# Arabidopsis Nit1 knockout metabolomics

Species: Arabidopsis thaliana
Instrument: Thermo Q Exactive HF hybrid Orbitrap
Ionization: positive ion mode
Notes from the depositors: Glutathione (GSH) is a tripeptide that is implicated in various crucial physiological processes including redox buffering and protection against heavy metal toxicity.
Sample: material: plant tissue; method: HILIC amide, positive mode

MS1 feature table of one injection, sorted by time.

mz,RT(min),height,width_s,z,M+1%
104.125,4.96,1.8e6,3,-,-
175.115,4.97,3.0e6,3,-,-
400.236,4.97,1.4e6,3,1,22
102.821,4.99,3.9e6,3,-,-
105.417,5.00,3.8e6,3,-,-
104.399,5.01,3.6e6,4,-,-
103.816,5.01,3.5e6,3,-,-
218.103,5.01,3.1e6,3,-,-
207.207,5.01,2.7e6,3,-,-
416.443,5.01,2.5e6,5,-,-
416.423,5.01,2.5e6,5,-,-
138.128,5.01,4.5e6,3,-,-
478.124,5.01,3.4e6,3,-,-
60.081,5.03,2.3e6,5,-,-
108.132,5.03,1.2e6,4,-,-
102.822,5.03,3.0e6,5,-,-
105.416,5.03,2.9e6,6,-,-
112.076,5.04,6.5e6,2,-,-
103.815,5.04,2.8e6,4,-,-
104.400,5.04,2.7e6,5,-,-
104.089,5.05,3.6e6,2,-,-
474.234,5.05,3.0e6,3,-,-
496.106,5.06,8.5e6,5,-,-
479.079,5.06,6.0e6,5,-,-
239.065,5.06,2.4e6,5,-,-
189.048,5.06,1.4e6,5,-,-
99.778,5.06,1.3e6,5,-,-
117.057,5.07,4.1e6,5,-,-
513.133,5.07,3.1e6,4,1,26
319.144,5.07,2.1e6,4,-,-
205.043,5.08,5.2e6,5,1,9
177.048,5.08,3.2e6,5,-,-
147.055,5.08,1.4e6,5,-,-
70.065,5.08,6.1e6,4,-,-
175.115,5.08,5.6e6,4,1,8
497.109,5.08,2.1e6,4,-,-
401.129,5.08,2.0e6,4,-,-
492.150,5.08,1.4e6,5,-,-
321.138,5.11,6.1e6,7,1,16
579.172,5.11,5.8e6,3,1,32
516.180,5.11,1.7e6,4,1,33
433.113,5.11,1.5e6,3,1,29
70.065,5.11,7.9e6,2,1,4
116.071,5.11,6.1e6,7,1,8
176.111,5.11,5.2e6,2,-,-
365.192,5.13,7.7e6,5,1,19
196.046,5.13,7.4e6,4,1,8
140.071,5.13,6.7e6,7,1,7
162.095,5.13,3.6e6,3,-,-
342.116,5.13,3.5e6,4,1,19
324.148,5.13,1.6e6,4,-,-
130.050,5.13,1.5e6,26,-,-
102.128,5.13,4.7e6,5,1,9
454.171,5.13,3.2e6,4,-,-
144.982,5.13,2.2e6,29,-,-
124.112,5.15,3.3e6,3,1,11
204.088,5.15,3.0e6,3,-,-
481.135,5.15,3.0e6,3,1,23
464.108,5.15,1.6e6,3,1,21
249.116,5.16,4.6e6,4,1,10
208.083,5.16,3.6e6,4,1,8
370.136,5.16,2.6e6,4,1,20
353.171,5.16,2.5e6,4,1,23
558.282,5.16,1.4e6,10,1,34
293.117,5.16,6.8e6,3,1,10
254.085,5.16,6.1e6,4,1,13
416.138,5.16,5.1e6,4,1,23
132.048,5.16,4.5e6,4,-,-
301.140,5.16,1.5e6,4,1,15
88.076,5.18,3.1e6,9,-,-
506.166,5.19,5.0e6,2,1,28
326.124,5.19,2.4e6,4,1,14
100.076,5.19,7.9e6,5,-,-
457.207,5.19,3.2e6,4,1,25
191.143,5.19,2.9e6,4,1,13
474.234,5.19,2.1e6,4,1,24
209.154,5.19,2.1e6,4,1,12
133.101,5.19,1.8e6,3,1,10
420.223,5.19,1.7e6,4,1,15
520.340,5.19,1.4e6,3,1,24
105.110,5.21,6.1e6,4,-,-
141.001,5.21,1.9e6,43,-,-
100.076,5.22,8.0e6,4,-,-
272.113,5.22,7.9e6,6,1,13
252.090,5.22,2.9e6,4,1,8
289.092,5.22,2.6e6,8,-,-
127.039,5.22,2.1e6,7,-,-
314.181,5.22,1.6e6,12,-,-
525.364,5.22,1.4e6,5,1,26
311.127,5.22,1.3e6,2,-,-
213.037,5.23,1.1e7,2,1,6
162.055,5.23,6.0e6,7,1,20
308.134,5.23,4.7e6,7,1,17
73.065,5.23,2.6e6,7,1,8
518.325,5.23,1.8e6,3,1,25
145.050,5.23,1.8e6,7,1,10
85.029,5.23,1.7e6,7,-,-
166.073,5.23,1.7e6,6,1,4
372.202,5.23,1.3e6,4,1,20
325.089,5.23,1.2e6,2,-,-
205.043,5.26,9.3e6,3,1,7
479.079,5.26,9.1e6,3,1,19
513.133,5.26,5.0e6,4,1,18
99.778,5.26,2.0e6,4,-,-
153.128,5.27,1.1e7,5,1,11
117.057,5.27,7.8e6,3,1,7
177.048,5.27,5.9e6,3,1,10
368.228,5.27,3.9e6,7,1,17
558.191,5.27,3.9e6,4,1,28
319.144,5.27,3.3e6,4,1,24
147.055,5.27,3.1e6,3,-,-
189.048,5.27,2.5e6,3,1,13
96.044,5.27,2.1e6,3,-,-
381.112,5.27,1.8e6,3,1,19
145.052,5.27,1.8e6,3,-,-
132.045,5.27,1.4e6,4,-,-
383.218,5.28,1.7e6,3,1,21
404.195,5.28,1.5e6,7,1,16
448.182,5.28,1.4e6,6,1,21
207.105,5.28,1.4e6,6,1,7
324.148,5.29,4.9e6,2,1,12
193.090,5.29,1.4e6,4,1,12
175.079,5.29,1.3e6,3,-,-
421.131,5.29,1.2e6,2,-,-
96.044,5.30,5.3e6,3,1,6
102.128,5.30,3.5e6,4,-,-
66.116,5.30,2.1e6,2,-,-
287.124,5.31,3.8e6,6,1,14
520.340,5.31,2.3e6,3,1,29
170.140,5.31,1.6e6,6,-,-
110.097,5.31,1.5e6,2,-,-
208.083,5.32,1.1e7,2,1,8
370.136,5.32,9.1e6,2,1,15
169.257,5.32,9.0e6,3,1,4
346.150,5.32,6.4e6,5,1,17
118.032,5.32,3.7e6,1,1,8
170.118,5.32,1.8e6,28,1,11
190.072,5.32,1.5e6,2,-,-
467.119,5.32,1.5e6,2,-,-
225.149,5.32,1.5e6,10,1,20
66.116,5.33,2.3e6,2,-,-
68.130,5.33,1.8e6,5,-,-
132.048,5.33,1.1e7,2,1,6
118.032,5.33,6.4e6,3,1,4
294.098,5.33,4.2e6,3,1,14
496.340,5.33,3.7e6,3,1,26
88.076,5.33,3.4e6,4,-,-
513.120,5.33,2.6e6,2,1,19
558.282,5.34,4.8e6,4,1,33
516.172,5.34,1.9e6,3,1,31
464.213,5.35,7.2e6,2,1,21
807.345,5.35,3.1e6,3,1,46
518.325,5.35,2.4e6,3,1,24
181.122,5.35,1.7e6,3,-,-
102.128,5.36,3.1e6,2,-,-
76.076,5.36,1.9e6,4,-,-
99.055,5.37,6.7e6,1,1,7
88.076,5.37,5.1e6,2,-,-
134.081,5.37,4.9e6,2,1,6
81.045,5.37,4.5e6,2,-,-
303.105,5.37,1.8e6,3,1,15
116.071,5.37,1.4e6,9,-,-
354.155,5.37,1.4e6,3,1,17
298.150,5.37,9.0e6,5,1,12
232.129,5.37,3.8e6,4,-,-
129.102,5.37,1.9e6,7,-,-
366.178,5.37,1.5e6,8,1,14
174.113,5.37,1.4e6,5,1,14
99.055,5.38,1.1e7,2,1,4
100.076,5.40,7.8e6,2,-,-
252.109,5.40,2.2e6,3,-,-
247.075,5.40,2.3e6,4,1,9
119.049,5.40,2.1e6,2,-,-
261.163,5.40,1.6e6,2,-,-
310.147,5.41,7.9e6,6,1,17
138.091,5.41,7.3e6,1,1,9
363.069,5.41,4.5e6,7,1,17
174.055,5.41,3.3e6,3,1,10
698.193,5.42,1.1e7,5,1,31
531.129,5.42,4.6e6,6,1,23
340.079,5.42,4.0e6,6,-,-
191.049,5.42,3.9e6,8,1,10
90.091,5.42,2.9e6,1,-,-
703.149,5.42,1.5e6,5,1,37
316.139,5.42,1.3e6,8,-,-
175.039,5.42,6.2e6,5,1,11
147.044,5.42,5.0e6,5,-,-
118.065,5.42,2.4e6,69,-,-
194.154,5.42,1.3e6,69,-,-
89.526,5.44,5.9e6,5,-,-
89.528,5.44,3.8e6,5,-,-
91.054,5.44,3.8e6,5,1,4
119.049,5.44,3.5e6,3,1,10
807.345,5.44,2.2e6,3,1,40
234.124,5.44,1.8e6,5,-,-
154.086,5.44,1.5e6,8,-,-
85.132,5.45,4.5e6,4,-,-
499.106,5.45,2.6e6,3,-,-
307.177,5.46,9.0e6,3,1,14
399.140,5.46,4.6e6,5,1,18
270.155,5.47,1.1e7,6,1,12
253.128,5.47,8.4e6,6,1,14
161.100,5.47,2.5e6,4,-,-
112.076,5.47,1.4e6,14,-,-
457.207,5.47,3.6e6,6,1,24
126.066,5.47,2.5e6,3,-,-
399.216,5.47,1.6e6,3,-,-
133.061,5.47,1.5e6,4,-,-
381.166,5.47,1.5e6,3,1,21
120.066,5.47,1.2e6,3,-,-
287.124,5.48,4.3e6,3,1,13
414.162,5.48,2.0e6,3,1,21
474.234,5.48,1.6e6,6,-,-
127.039,5.48,1.2e6,6,-,-
100.076,5.49,7.6e6,12,-,-
85.029,5.49,1.8e6,6,-,-
344.117,5.50,6.9e6,3,1,16
283.158,5.50,4.7e6,4,-,-
145.050,5.50,2.9e6,4,-,-
229.107,5.50,2.1e6,4,1,13
210.124,5.50,1.9e6,4,1,7
252.087,5.50,1.6e6,3,-,-
163.060,5.50,1.3e6,4,-,-
97.029,5.50,1.3e6,5,-,-
113.023,5.50,1.1e7,1,-,-
647.272,5.50,1.0e7,4,1,36
96.081,5.50,8.4e6,3,-,-
453.103,5.50,5.9e6,3,1,12
146.064,5.50,4.7e6,4,-,-
436.077,5.50,2.5e6,3,1,16
406.171,5.50,2.2e6,5,1,19
339.071,5.50,1.4e6,3,-,-
428.232,5.51,2.8e6,3,1,22
352.197,5.52,3.6e6,3,1,14
74.071,5.52,2.5e6,6,-,-
340.197,5.52,1.4e6,3,-,-
544.276,5.52,8.8e6,2,1,26
148.079,5.52,5.6e6,3,-,-
127.123,5.52,3.2e6,7,1,14
407.203,5.52,3.0e6,6,1,20
310.132,5.52,2.4e6,2,-,-
734.341,5.52,2.1e6,3,1,67
89.081,5.52,2.1e6,2,-,-
307.123,5.52,1.7e6,5,1,15
532.218,5.52,1.4e6,5,1,40
191.143,5.53,6.9e6,7,-,-
245.150,5.53,3.4e6,6,-,-
87.075,5.54,2.7e6,5,-,-
88.303,5.54,2.3e6,4,-,-
87.850,5.54,2.1e6,4,-,-
116.107,5.54,1.9e6,6,-,-
301.158,5.55,3.1e6,5,1,10
87.074,5.56,2.4e6,5,-,-
235.100,5.56,2.2e6,5,-,-
322.169,5.57,7.8e6,4,1,17
88.304,5.57,2.3e6,5,-,-
338.124,5.57,1.5e6,2,-,-
88.061,5.58,5.7e6,5,-,-
587.246,5.58,3.3e6,2,-,-
461.145,5.58,2.5e6,3,-,-
382.171,5.58,2.0e6,3,-,-
333.130,5.58,1.5e6,2,-,-
500.177,5.58,1.3e6,2,-,-
534.416,5.58,1.3e6,5,-,-
178.050,5.58,1.3e6,3,-,-
129.102,5.58,2.7e6,18,-,-
88.080,5.59,1.0e7,2,-,-
88.081,5.59,4.5e6,3,-,-
88.062,5.59,4.0e6,2,-,-
131.095,5.60,1.7e6,5,-,-
374.076,5.61,6.2e6,3,1,13
212.023,5.61,3.8e6,3,-,-
297.058,5.61,3.2e6,2,-,-
312.129,5.61,3.1e6,7,-,-
287.110,5.61,2.2e6,4,1,22
320.134,5.61,2.0e6,4,-,-
145.050,5.61,1.9e6,5,-,-
614.245,5.61,1.6e6,2,-,-
406.208,5.61,1.6e6,4,-,-
191.082,5.61,1.3e6,3,-,-
229.107,5.61,3.2e6,5,1,13
466.293,5.61,2.5e6,3,1,26
118.086,5.61,2.2e6,2,-,-
85.029,5.61,1.3e6,5,-,-
141.001,5.62,2.0e6,7,-,-
100.076,5.63,8.9e6,4,-,-
219.153,5.63,7.1e6,4,-,-
368.192,5.63,2.9e6,6,1,27
179.074,5.64,2.5e6,4,1,10
161.063,5.64,2.0e6,4,-,-
144.982,5.64,1.8e6,6,-,-
479.190,5.64,1.7e6,3,1,17
584.246,5.64,2.2e6,3,1,35
452.130,5.64,1.4e6,4,-,-
156.113,5.65,4.4e6,6,1,9
490.229,5.65,4.2e6,5,1,29
268.104,5.66,3.0e6,3,1,8
430.157,5.66,2.5e6,3,1,15
187.156,5.66,2.4e6,5,1,11
207.138,5.66,1.7e6,6,-,-
534.234,5.66,1.4e6,3,1,32
611.220,5.66,1.4e6,2,1,29
137.027,5.67,6.1e6,3,-,-
113.048,5.67,3.6e6,3,-,-
224.091,5.67,2.4e6,2,-,-
584.239,5.67,1.5e6,4,1,52
95.024,5.67,1.5e6,3,-,-
568.251,5.68,6.8e6,3,1,30
119.016,5.68,2.6e6,3,-,-
120.102,5.68,2.2e6,6,1,5
466.294,5.68,1.5e6,2,1,26
319.108,5.68,1.4e6,2,-,-
100.076,5.69,8.1e6,4,-,-
439.197,5.69,6.7e6,2,1,27
614.245,5.69,3.4e6,2,1,35
318.155,5.69,2.4e6,3,1,15
127.087,5.69,1.4e6,4,-,-
502.265,5.69,1.3e6,2,1,27
191.143,5.69,7.6e6,3,1,13
208.064,5.69,5.1e6,3,1,8
474.234,5.69,4.6e6,4,1,26
209.154,5.69,4.1e6,6,1,17
237.112,5.69,2.9e6,4,1,19
473.202,5.69,2.8e6,6,1,25
133.101,5.69,2.6e6,2,1,8
163.040,5.69,2.2e6,2,-,-
137.096,5.69,1.5e6,3,-,-
421.186,5.69,1.5e6,3,1,28
276.127,5.70,7.4e6,3,1,14
267.084,5.70,3.1e6,3,1,10
225.149,5.70,2.4e6,3,1,12
250.129,5.71,5.3e6,7,-,-
74.060,5.71,3.7e6,5,-,-
616.086,5.72,8.3e6,3,1,26
114.037,5.72,5.0e6,4,1,3
422.061,5.72,3.3e6,4,1,15
294.101,5.72,2.8e6,3,1,12
87.026,5.72,2.2e6,3,-,-
309.083,5.72,1.6e6,4,-,-
85.524,5.72,1.4e6,3,-,-
504.157,5.72,1.4e6,4,1,27
81.022,5.72,1.4e6,4,-,-
212.059,5.72,1.3e6,3,-,-
163.040,5.73,4.4e6,3,-,-
82.065,5.73,3.4e6,4,-,-
192.066,5.73,1.8e6,5,1,10
130.069,5.74,2.0e6,4,1,7
100.076,5.74,7.4e6,6,-,-
422.166,5.75,5.2e6,3,1,22
272.113,5.75,3.4e6,4,1,12
113.071,5.76,8.7e6,3,1,6
119.016,5.76,6.7e6,6,1,6
104.107,5.77,6.5e6,7,-,-
112.076,5.77,1.3e6,18,-,-
358.150,5.77,9.8e6,6,1,16
573.488,5.77,5.5e6,4,1,41
850.545,5.77,2.0e6,4,1,59
200.092,5.77,1.4e6,4,-,-
833.518,5.77,1.3e6,4,1,41
595.166,5.77,1.3e6,3,1,28
463.124,5.79,2.1e6,3,1,28
492.208,5.79,1.8e6,3,1,25
235.119,5.79,1.7e6,3,-,-
343.089,5.79,1.4e6,4,-,-
388.161,5.79,7.7e6,3,1,19
575.504,5.79,4.2e6,5,1,42
355.118,5.79,2.0e6,3,1,32
852.560,5.79,1.6e6,5,1,43
399.119,5.79,1.5e6,3,1,26
116.107,5.79,1.4e6,4,-,-
144.982,5.79,1.4e6,26,-,-
332.200,5.79,1.3e6,4,-,-
175.039,5.81,8.9e6,7,1,10
147.044,5.81,4.6e6,7,-,-
119.049,5.81,2.6e6,7,-,-
490.229,5.82,8.7e6,3,1,26
340.079,5.82,3.7e6,9,-,-
91.054,5.82,2.6e6,7,-,-
262.119,5.82,2.3e6,3,-,-
205.123,5.82,2.2e6,4,-,-
88.076,5.82,1.0e7,2,-,-
384.166,5.82,7.0e6,6,1,21
305.087,5.82,5.5e6,6,1,12
156.113,5.82,3.5e6,5,-,-
339.072,5.82,3.4e6,4,-,-
302.124,5.82,2.8e6,8,-,-
143.034,5.82,2.7e6,6,-,-
305.150,5.82,2.5e6,3,1,18
263.179,5.82,1.5e6,4,1,17
202.126,5.82,1.4e6,6,-,-
284.113,5.82,1.3e6,7,-,-
381.202,5.83,6.1e6,3,1,21
265.119,5.83,5.8e6,3,1,12
152.074,5.83,4.4e6,3,-,-
226.108,5.83,2.2e6,3,-,-
409.111,5.83,1.9e6,3,1,25
298.150,5.83,1.7e6,10,1,13
174.149,5.83,1.2e6,4,-,-
161.092,5.84,8.5e6,3,1,8
104.107,5.84,5.8e6,7,-,-
